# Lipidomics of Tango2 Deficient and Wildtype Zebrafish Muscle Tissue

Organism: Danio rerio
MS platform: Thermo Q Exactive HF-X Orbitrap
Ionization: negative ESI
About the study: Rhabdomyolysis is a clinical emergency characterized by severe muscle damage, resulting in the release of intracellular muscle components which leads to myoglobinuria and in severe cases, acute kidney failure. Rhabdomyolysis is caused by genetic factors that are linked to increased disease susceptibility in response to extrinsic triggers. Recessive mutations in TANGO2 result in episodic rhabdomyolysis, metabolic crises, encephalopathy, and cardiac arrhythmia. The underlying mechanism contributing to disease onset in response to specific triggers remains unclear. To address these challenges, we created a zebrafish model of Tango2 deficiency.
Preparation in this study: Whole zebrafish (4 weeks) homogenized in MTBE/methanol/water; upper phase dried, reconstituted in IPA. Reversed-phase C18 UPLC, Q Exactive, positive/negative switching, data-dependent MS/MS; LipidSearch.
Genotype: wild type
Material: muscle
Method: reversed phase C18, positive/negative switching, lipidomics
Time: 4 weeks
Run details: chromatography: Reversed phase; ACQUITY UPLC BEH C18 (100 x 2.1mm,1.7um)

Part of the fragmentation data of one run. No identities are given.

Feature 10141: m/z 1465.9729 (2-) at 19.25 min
708.972; 100

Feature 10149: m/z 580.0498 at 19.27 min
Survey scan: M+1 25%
580.050; 100
367.035; 11
491.047; 2
560.047; 2
559.038; 2
301.707; 2
60.940; 2
60.943; 1
554.430; 1
483.447; 1
287.300; 1
71.024; 1

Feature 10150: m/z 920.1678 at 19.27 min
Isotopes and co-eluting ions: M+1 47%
218.930; 100
920.169; 37
406.767; 30
193.902; 30
135.959; 30
724.123; 29

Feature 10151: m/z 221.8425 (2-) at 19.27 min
221.842; 100
162.838; 3
203.832; 2
176.837; 1
204.883; 1
219.109; 1
203.876; 1
202.887; 1
186.873; 1
161.894; 1
219.845; 1
184.877; 1

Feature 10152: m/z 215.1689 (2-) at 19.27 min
125.872; 100
157.863; 30
126.880; 7
182.860; 5
170.871; 4
194.988; 4
122.893; 3
186.897; 3
219.104; 3
166.992; 3
60.586; 2
61.987; 1
159.042; 1
195.005; 1
78.918; 1
128.995; 1
197.117; 1
123.902; 1

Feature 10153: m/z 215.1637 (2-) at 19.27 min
125.872; 100
157.863; 28
126.880; 8
182.859; 6
170.870; 4
122.893; 4
219.078; 3
194.987; 3
186.898; 2
166.992; 2
159.042; 2
215.166; 1
60.585; 1
78.918; 1
197.119; 1

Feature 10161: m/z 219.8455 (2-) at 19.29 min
219.845; 100
129.866; 2
202.887; 2
160.841; 2
184.876; 1
201.835; 1
201.880; 1
159.893; 1
161.856; 1

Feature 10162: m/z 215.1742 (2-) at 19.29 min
125.872; 100
157.862; 28
182.860; 11
126.880; 7
194.987; 5
170.871; 4
122.894; 4
166.993; 3
78.918; 2
159.043; 2
60.940; 2
195.006; 2
153.128; 2
80.916; 2
116.996; 1
186.898; 1
197.118; 1
61.987; 1
128.995; 1
171.175; 1
166.560; 1
111.656; 1

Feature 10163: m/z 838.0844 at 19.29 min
218.985; 100
838.089; 44
437.159; 36
175.008; 33
392.937; 33
165.845; 31
164.970; 31

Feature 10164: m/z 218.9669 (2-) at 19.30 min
217.011; 100
174.990; 98
201.835; 83
160.841; 73
129.867; 73
198.982; 50
127.870; 39
184.876; 38
202.886; 37
61.987; 37
175.037; 33
201.880; 31
199.000; 30
172.883; 27
128.870; 23
178.993; 20
60.672; 20

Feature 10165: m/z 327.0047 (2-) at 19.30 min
327.005; 100
307.000; 22
217.010; 12
286.992; 10
60.671; 4
216.985; 3
266.992; 3
82.459; 2
312.832; 2
242.989; 2
240.871; 2
264.157; 2
166.614; 2

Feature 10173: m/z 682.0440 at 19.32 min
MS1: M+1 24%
453.033; 100
682.042; 73
215.035; 45
213.015; 26
143.011; 18
650.053; 11
60.943; 5
229.009; 4
60.946; 3
239.011; 3
232.237; 3
132.930; 3

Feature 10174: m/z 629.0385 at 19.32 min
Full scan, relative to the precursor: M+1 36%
629.039; 100
609.032; 3
60.943; 2
60.940; 2
481.013; 2
432.021; 2
307.245; 2
167.161; 2
410.687; 1
186.145; 1
97.109; 1
85.904; 1

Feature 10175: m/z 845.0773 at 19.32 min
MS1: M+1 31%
845.076; 100
219.013; 84
218.988; 72
699.136; 42
523.677; 40
636.139; 39
133.111; 35
423.400; 34

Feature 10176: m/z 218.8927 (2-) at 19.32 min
174.989; 100
201.834; 67
129.867; 58
61.987; 39
198.982; 38
160.841; 35
175.037; 35
127.869; 30
202.886; 30
172.883; 28
161.856; 25
184.877; 23
199.000; 22
178.992; 22
201.880; 21
128.869; 18
158.893; 17
166.865; 15
190.992; 15

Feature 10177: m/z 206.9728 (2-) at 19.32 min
162.982; 100
118.992; 49
127.869; 38
206.972; 26
125.872; 21
163.846; 16
162.839; 16
159.860; 10
157.862; 6
75.002; 6
174.860; 4
219.318; 3
164.895; 3
126.872; 3
186.999; 1
178.993; 1
160.867; 1

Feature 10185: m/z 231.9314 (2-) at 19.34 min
127.869; 100
99.925; 81
175.941; 81
181.897; 59
116.928; 56
216.765; 54
187.942; 53
115.920; 52
143.952; 50
100.933; 36
142.943; 34
186.934; 34
204.884; 27
159.859; 27
144.923; 26
129.936; 26
84.938; 17
147.946; 17
185.951; 14
60.687; 14
218.923; 12
128.877; 9

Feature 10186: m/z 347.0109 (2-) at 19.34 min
347.011; 100
327.006; 29
216.757; 13
306.997; 9
189.103; 4
259.017; 4
60.941; 4
301.705; 3
60.688; 3
216.786; 3
232.976; 3
58.929; 3
96.650; 3
257.038; 3
132.024; 3
131.782; 2
61.116; 2
342.883; 2
345.015; 2
216.727; 2
140.702; 2
139.468; 2

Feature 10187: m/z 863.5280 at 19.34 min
219.005; 100
213.014; 46
530.977; 23
647.571; 23
287.960; 22
218.201; 22
240.965; 21
461.980; 21
386.658; 20
65.895; 20
472.333; 20

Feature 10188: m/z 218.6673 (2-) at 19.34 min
127.870; 100
174.990; 45
159.860; 30
61.987; 16
175.037; 16
170.987; 13
198.982; 12
199.000; 10
158.893; 10
128.869; 9
60.596; 8
172.883; 8
178.992; 8
181.897; 7
190.988; 6
157.884; 5
145.766; 5
135.025; 4
52.056; 4
138.421; 4
89.553; 4
84.209; 4

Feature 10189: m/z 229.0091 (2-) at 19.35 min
229.010; 100
80.916; 27
181.897; 10
125.872; 8
218.735; 4
204.884; 3
182.955; 3
202.887; 3
157.863; 3
99.925; 2
100.925; 2
188.996; 2
246.932; 2
138.964; 1
209.003; 1
211.132; 1
126.881; 1
186.875; 1
142.992; 1
161.001; 1
118.898; 1
181.007; 1

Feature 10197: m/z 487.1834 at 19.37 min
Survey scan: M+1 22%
259.107; 100
73.040; 70
487.184; 60
215.965; 55
85.039; 9
173.057; 8
62.044; 5

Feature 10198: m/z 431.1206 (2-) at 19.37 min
231.075; 100
199.038; 73
173.058; 42
218.065; 22
411.004; 14
60.620; 9
390.992; 9
57.009; 8
231.101; 7
187.099; 5
125.283; 5
248.312; 5
64.200; 5
55.201; 5
90.878; 5
104.422; 5
216.590; 4
285.459; 4
51.277; 4
109.828; 4

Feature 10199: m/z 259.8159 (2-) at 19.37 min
221.842; 100
223.839; 67
219.358; 4
259.818; 3
217.851; 2
203.832; 2
205.830; 2
218.987; 2
60.577; 1
75.403; 1
204.883; 1
60.580; 1
80.598; 1
284.261; 1
254.762; 1

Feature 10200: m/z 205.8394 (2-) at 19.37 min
125.872; 100
160.842; 30
161.849; 27
157.863; 26
205.840; 4
162.983; 3
218.866; 2
123.877; 2
118.992; 2

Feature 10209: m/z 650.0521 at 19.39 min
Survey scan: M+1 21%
650.051; 100
213.015; 12
435.025; 11
436.026; 7
60.941; 6
367.019; 3
163.868; 3
212.224; 3
599.661; 3
60.938; 3
368.028; 3
275.730; 3
59.913; 3
50.052; 3
105.938; 2

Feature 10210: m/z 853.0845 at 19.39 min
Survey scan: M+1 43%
853.090; 100
218.098; 50
218.123; 36
213.015; 20
421.860; 17
675.413; 15
359.835; 14
86.090; 13
320.248; 13

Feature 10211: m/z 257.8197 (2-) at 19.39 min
221.842; 100
219.845; 47
257.820; 3
203.831; 1

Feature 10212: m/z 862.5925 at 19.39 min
215.935; 100
301.704; 17
213.015; 17
263.948; 11
67.065; 9
82.987; 8
62.018; 8

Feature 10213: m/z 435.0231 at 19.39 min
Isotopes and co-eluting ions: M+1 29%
435.023; 100
215.911; 3
347.012; 3
415.021; 3
327.007; 2
215.937; 2
367.019; 1
306.997; 1
301.709; 1
116.027; 1

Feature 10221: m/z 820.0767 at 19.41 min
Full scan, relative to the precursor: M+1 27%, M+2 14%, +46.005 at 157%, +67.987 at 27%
820.079; 100
218.151; 79
301.706; 18
305.244; 16
75.965; 14
238.812; 13

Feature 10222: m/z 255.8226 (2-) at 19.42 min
219.845; 100
217.849; 2
201.834; 2
255.822; 2

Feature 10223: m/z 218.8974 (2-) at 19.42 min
174.989; 100
201.834; 83
160.842; 74
129.866; 65
61.987; 52
184.876; 40
201.879; 40
175.037; 39
198.982; 39
127.869; 36
60.640; 30
178.993; 29
170.987; 27
128.869; 25
158.892; 25
199.000; 25
172.883; 24
142.897; 22
202.887; 21
190.991; 21
161.856; 18

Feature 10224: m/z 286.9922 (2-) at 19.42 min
286.993; 100
266.984; 13
217.295; 11
236.996; 6
60.655; 5
59.024; 4
217.270; 4
301.663; 3
305.002; 3
206.986; 3
76.547; 2
99.611; 2
226.040; 2
132.920; 2
78.353; 2
216.991; 2
78.669; 2
89.135; 2
241.579; 2
60.482; 2

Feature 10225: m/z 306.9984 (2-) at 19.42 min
307.000; 100
286.993; 28
217.268; 13
266.988; 8
217.293; 5
214.927; 5
60.653; 4
261.893; 4
247.001; 3
137.265; 2
260.933; 2
51.184; 2
184.310; 2
97.811; 2
138.879; 2
104.786; 2

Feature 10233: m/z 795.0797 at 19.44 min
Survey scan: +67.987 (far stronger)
215.756; 100
795.079; 54
301.710; 16
653.370; 12
519.811; 11
568.409; 11
95.904; 11
278.245; 10
203.052; 10
270.299; 10

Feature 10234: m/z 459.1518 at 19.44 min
245.091; 100
459.153; 29
215.763; 18
245.119; 5
215.793; 4
160.841; 3
60.938; 3
136.835; 3
264.827; 3
168.843; 3

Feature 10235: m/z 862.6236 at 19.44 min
711.003; 100
213.015; 89
60.944; 71
711.131; 70
60.947; 55
479.535; 39
534.224; 38
117.851; 35
530.015; 35

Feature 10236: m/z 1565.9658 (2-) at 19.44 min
217.365; 100
1607.209; 17
194.014; 15
266.262; 14
227.821; 14

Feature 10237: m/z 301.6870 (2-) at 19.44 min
263.890; 100
265.888; 56
217.343; 45
223.840; 32
217.368; 30
221.843; 27
60.650; 22
262.883; 15
264.879; 15
280.985; 15
240.991; 14
127.870; 14
112.090; 12
248.867; 12
194.759; 12
265.927; 11

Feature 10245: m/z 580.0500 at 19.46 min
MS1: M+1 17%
580.050; 100
367.036; 9
218.927; 4
491.044; 2
560.047; 2
559.036; 1
157.119; 1
97.861; 1
252.792; 1
78.031; 1

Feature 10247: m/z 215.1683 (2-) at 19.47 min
125.872; 100
157.862; 29
126.880; 7
182.859; 6
194.988; 5
122.893; 4
219.100; 4
166.992; 3
170.871; 3
186.898; 3
159.042; 1
78.918; 1
60.587; 1
197.117; 1
128.995; 1
153.129; 1
215.166; 1

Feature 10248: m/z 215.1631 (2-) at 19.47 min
125.872; 100
157.863; 26
126.880; 8
182.859; 6
122.893; 4
170.870; 4
194.987; 3
166.992; 2
186.898; 2
60.872; 2
159.042; 1
128.995; 1
61.987; 1
78.918; 1
153.128; 1
195.006; 1

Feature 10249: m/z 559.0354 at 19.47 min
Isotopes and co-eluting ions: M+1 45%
559.036; 100
215.240; 24
539.023; 4
301.706; 3
215.187; 2
94.920; 2
91.920; 2

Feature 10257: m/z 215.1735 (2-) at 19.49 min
125.872; 100
157.863; 30
182.859; 11
126.880; 6
194.988; 5
170.871; 4
122.893; 4
166.992; 2
159.042; 2
186.897; 2
128.995; 2
127.870; 2
78.918; 2
219.070; 2
197.117; 2
60.940; 1
153.127; 1
219.106; 1
80.916; 1
61.987; 1

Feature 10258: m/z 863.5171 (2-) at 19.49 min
213.014; 100
702.815; 70
60.941; 66
435.021; 55
244.538; 53
75.752; 50
410.394; 47
237.026; 45
146.272; 43
702.688; 42
73.395; 42
87.881; 41
67.774; 39

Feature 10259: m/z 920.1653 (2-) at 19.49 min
702.343; 100
301.659; 89
82.457; 61
211.996; 54
494.677; 50
270.992; 50
314.116; 46
782.365; 44
128.994; 43
481.387; 41
267.043; 41

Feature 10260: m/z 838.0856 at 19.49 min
218.990; 100
838.076; 41
60.588; 26
637.052; 24
236.486; 23
124.778; 23
66.184; 22
94.196; 21
71.689; 21
62.365; 20

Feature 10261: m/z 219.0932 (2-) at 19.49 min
201.834; 100
129.867; 80
160.842; 75
174.990; 61
201.880; 44
202.888; 39
184.876; 36
198.982; 27
172.883; 27
61.987; 25
166.866; 25
175.037; 23
161.856; 22
127.869; 21
199.000; 20

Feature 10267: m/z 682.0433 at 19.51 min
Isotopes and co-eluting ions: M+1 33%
453.034; 100
682.044; 48
213.015; 42
215.032; 42
143.011; 18
215.058; 11
650.054; 8
60.943; 6
239.012; 4
435.777; 3
264.313; 3
149.123; 3

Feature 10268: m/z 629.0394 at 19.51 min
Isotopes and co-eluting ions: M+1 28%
629.039; 100
218.993; 6
609.037; 2
616.750; 2
145.840; 2
91.879; 1

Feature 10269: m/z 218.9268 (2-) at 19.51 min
201.835; 100
174.990; 90
129.867; 72
160.842; 66
198.982; 45
202.887; 41
61.987; 36
127.869; 31
184.877; 30
201.879; 28
60.940; 26
175.037; 26
128.870; 24
199.000; 23
178.993; 23
158.892; 22
170.987; 21
172.883; 19
181.898; 18
237.856; 18

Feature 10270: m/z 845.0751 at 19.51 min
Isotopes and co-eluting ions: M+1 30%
845.071; 100
148.943; 33
321.360; 32
196.994; 32
626.498; 32
483.581; 31
221.155; 31

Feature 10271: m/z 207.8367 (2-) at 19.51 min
127.869; 100
125.872; 51
162.839; 41
163.846; 40
159.860; 27
157.863; 14
207.838; 5
163.986; 4
162.982; 2
118.993; 2
176.858; 2
119.996; 2
219.279; 1
99.925; 1
122.893; 1
161.885; 1
60.578; 1
219.303; 1

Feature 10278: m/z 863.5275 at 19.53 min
213.014; 100
661.775; 46
370.105; 41
534.841; 35

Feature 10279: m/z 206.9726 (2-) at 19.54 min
162.982; 100
118.992; 51
127.869; 40
206.972; 24
125.872; 22
163.847; 16
162.838; 16
159.859; 9
174.861; 6
75.002; 5
157.863; 5
164.895; 3
126.873; 2
166.994; 1
60.946; 1
186.999; 1
160.867; 1
99.925; 1
140.995; 1

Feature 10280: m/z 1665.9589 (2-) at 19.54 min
217.020; 100
301.666; 23
1286.756; 20
652.479; 19
159.763; 15
233.484; 15

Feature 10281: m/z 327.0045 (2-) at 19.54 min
327.005; 100
307.000; 26
218.694; 9
286.992; 8
60.597; 4
278.986; 3
240.990; 2
266.986; 2
155.298; 2
65.013; 2
91.769; 2

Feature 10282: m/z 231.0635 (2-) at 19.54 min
184.950; 100
231.064; 73
159.042; 32
140.960; 25
156.955; 21
167.067; 19
127.869; 15
218.683; 13
99.925; 12
175.941; 10
181.898; 9
115.920; 8
186.934; 8
187.074; 7
187.942; 7
190.992; 7
116.928; 7
211.000; 6
159.860; 5
202.886; 5
132.867; 5
143.952; 4

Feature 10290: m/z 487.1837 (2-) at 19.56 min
259.107; 100
73.040; 71
215.964; 57
487.184; 49
60.757; 10
85.040; 9
78.601; 7
392.682; 7
125.355; 6
370.180; 6
55.270; 6
143.619; 5
58.328; 5
83.670; 5
327.660; 5
84.635; 5
140.129; 5
62.788; 5

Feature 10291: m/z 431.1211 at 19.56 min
231.075; 100
199.037; 65
173.058; 50
411.003; 19
431.120; 16
219.080; 13
57.008; 6
187.097; 6
370.992; 6
182.911; 5
231.009; 5
350.990; 5
390.990; 5
219.865; 5
232.972; 5

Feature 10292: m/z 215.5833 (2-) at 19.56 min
125.872; 100
157.863; 29
126.880; 8
170.870; 5
122.893; 3
194.987; 2
182.859; 2
219.077; 2
166.992; 2
127.869; 2
159.042; 1
153.128; 1

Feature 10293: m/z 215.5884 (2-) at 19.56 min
125.872; 100
157.863; 29
126.880; 7
170.871; 5
122.894; 2
194.987; 2
218.989; 2
182.859; 2
166.992; 2
141.912; 1
60.588; 1
61.987; 1
219.015; 1
